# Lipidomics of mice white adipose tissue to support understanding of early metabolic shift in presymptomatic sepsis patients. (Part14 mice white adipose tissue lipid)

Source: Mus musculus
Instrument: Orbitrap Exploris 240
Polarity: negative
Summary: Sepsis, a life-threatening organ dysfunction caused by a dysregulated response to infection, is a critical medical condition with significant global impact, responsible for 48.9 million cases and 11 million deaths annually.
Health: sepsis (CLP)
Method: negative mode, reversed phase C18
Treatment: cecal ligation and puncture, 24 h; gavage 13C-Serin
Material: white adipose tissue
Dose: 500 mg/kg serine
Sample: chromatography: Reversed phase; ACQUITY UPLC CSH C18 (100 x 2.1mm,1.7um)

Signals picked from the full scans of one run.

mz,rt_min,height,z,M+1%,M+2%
686.586,14.09,3.4e6,1,49,37
206.973,14.09,2.1e6,1,5,-
764.602,14.09,2.0e6,1,46,11
713.604,14.09,1.7e6,1,45,11
711.630,14.11,3.6e6,1,26,5
702.595,14.11,1.5e6,1,41,-
720.371,14.11,9.9e5,1,39,15
787.473,14.12,1.5e6,1,52,71
797.502,14.13,1.6e6,1,52,44
698.586,14.14,2.6e7,1,47,37
725.604,14.14,1.6e7,1,47,14
807.531,14.14,2.0e6,1,54,18
1025.161,14.14,2.0e6,1,95,86
1115.211,14.14,1.7e6,1,104,102
708.614,14.15,8.6e7,1,48,13
776.602,14.15,3.0e7,1,50,13
662.608,14.15,7.8e6,1,49,14
721.591,14.15,2.7e6,1,49,14
202.079,14.15,2.3e6,1,12,-
822.592,14.15,1.4e6,1,57,19
1372.232,14.15,1.2e6,1,84,47
682.599,14.17,1.1e7,1,48,11
750.586,14.17,4.4e6,1,50,12
672.570,14.17,3.1e6,1,43,40
636.593,14.17,1.4e6,-,-,-
722.630,14.17,1.0e6,1,53,-
734.630,14.20,1.8e6,1,54,20
313.078,14.21,3.3e6,1,24,15
862.653,14.21,1.7e6,1,50,-
1402.185,14.21,1.6e6,1,92,82
1410.217,14.21,1.5e6,1,130,-
1338.318,14.21,1.3e6,1,130,-
1321.328,14.22,2.0e7,1,127,-
223.028,14.22,7.1e6,-,-,-
239.060,14.22,3.6e6,-,-,-
1391.307,14.22,2.9e6,1,100,76
1313.299,14.22,2.4e6,1,90,66
1390.315,14.22,2.0e6,-,-,-
1389.314,14.22,1.4e6,-,-,-
1311.298,14.22,1.4e6,1,124,-
224.027,14.22,9.8e5,1,7,-
1420.246,14.24,1.2e6,1,127,-
859.690,14.25,8.0e6,1,57,16
927.678,14.25,1.5e6,1,52,18
872.637,14.25,1.2e6,1,56,-
888.669,14.27,1.6e6,1,67,24
872.683,14.28,3.8e6,1,52,16
938.685,14.31,1.1e6,1,63,-
749.587,14.32,8.1e6,1,57,17
710.630,14.37,1.4e7,1,48,13
778.617,14.37,7.9e6,1,52,13
700.601,14.37,5.9e6,1,52,39
727.620,14.37,3.4e6,1,49,14
664.623,14.37,1.0e6,1,52,-
674.586,14.39,1.1e6,1,48,36
692.620,14.40,7.2e6,1,46,14
684.617,14.40,2.8e6,1,45,12
760.607,14.40,2.4e6,1,47,12
752.602,14.40,1.8e6,1,49,12
709.611,14.40,1.6e6,-,-,-
682.591,14.40,1.5e6,-,-,-
722.630,14.41,1.6e7,1,49,14
790.617,14.41,9.4e6,1,49,14
712.601,14.41,5.6e6,-,-,-
739.620,14.41,3.6e6,1,48,16
676.624,14.41,1.5e6,1,53,12
683.594,14.41,1.3e6,-,-,-
856.688,14.42,4.7e6,1,61,18
713.605,14.42,4.2e6,1,59,25
734.591,14.42,1.2e6,1,74,-
924.675,14.42,1.1e6,1,56,19
764.602,14.43,4.1e6,1,46,14
686.586,14.43,3.2e6,1,42,35
666.604,14.43,2.9e6,1,49,13
696.614,14.44,8.3e6,1,51,12
861.706,14.44,1.4e6,1,55,15
1465.326,14.45,2.0e6,1,104,94
1395.347,14.46,1.3e7,1,131,-
223.028,14.46,6.1e6,-,-,-
239.060,14.46,3.2e6,-,-,-
1387.317,14.46,1.8e6,1,90,67
313.078,14.46,1.8e6,1,19,13
1412.335,14.46,1.2e6,1,112,-
1484.235,14.46,9.9e5,1,118,-
1385.319,14.46,9.7e5,1,130,-
1476.205,14.47,1.6e6,1,95,84
858.703,14.59,1.3e6,1,60,17
724.646,14.62,2.7e6,1,50,12
714.617,14.62,1.1e6,1,61,42
698.631,14.65,1.2e6,1,47,14
736.646,14.66,1.4e6,1,50,-
680.620,14.68,1.7e6,1,51,13
1461.336,14.68,1.2e6,1,76,62
1470.367,14.69,9.2e6,1,114,93
1469.367,14.69,6.3e6,-,-,-
710.630,14.69,5.6e6,1,45,13
223.028,14.69,3.9e6,-,-,-
239.060,14.69,1.8e6,-,-,-
700.601,14.69,1.7e6,1,48,39
313.078,14.69,1.0e6,1,23,12
890.685,14.70,1.6e6,1,51,17
916.700,14.74,1.7e6,1,56,18
223.028,14.89,2.1e6,-,-,-
694.635,14.92,3.7e6,1,47,13
684.606,14.92,1.0e6,1,51,39
223.028,15.09,1.3e6,-,-,-
248.960,21.02,2.0e6,1,4,-
316.948,21.02,1.8e6,1,6,-
452.922,21.02,1.4e6,1,8,-
384.935,21.02,1.2e6,1,6,-
520.910,21.02,1.2e6,1,9,-
362.941,21.02,1.2e6,1,16,12
588.897,21.02,1.1e6,1,9,4
249.978,21.15,1.8e6,-,-,-
235.926,21.15,1.5e6,-,-,-
239.949,21.19,1.3e6,1,6,29
225.897,21.19,1.2e6,-,-,-
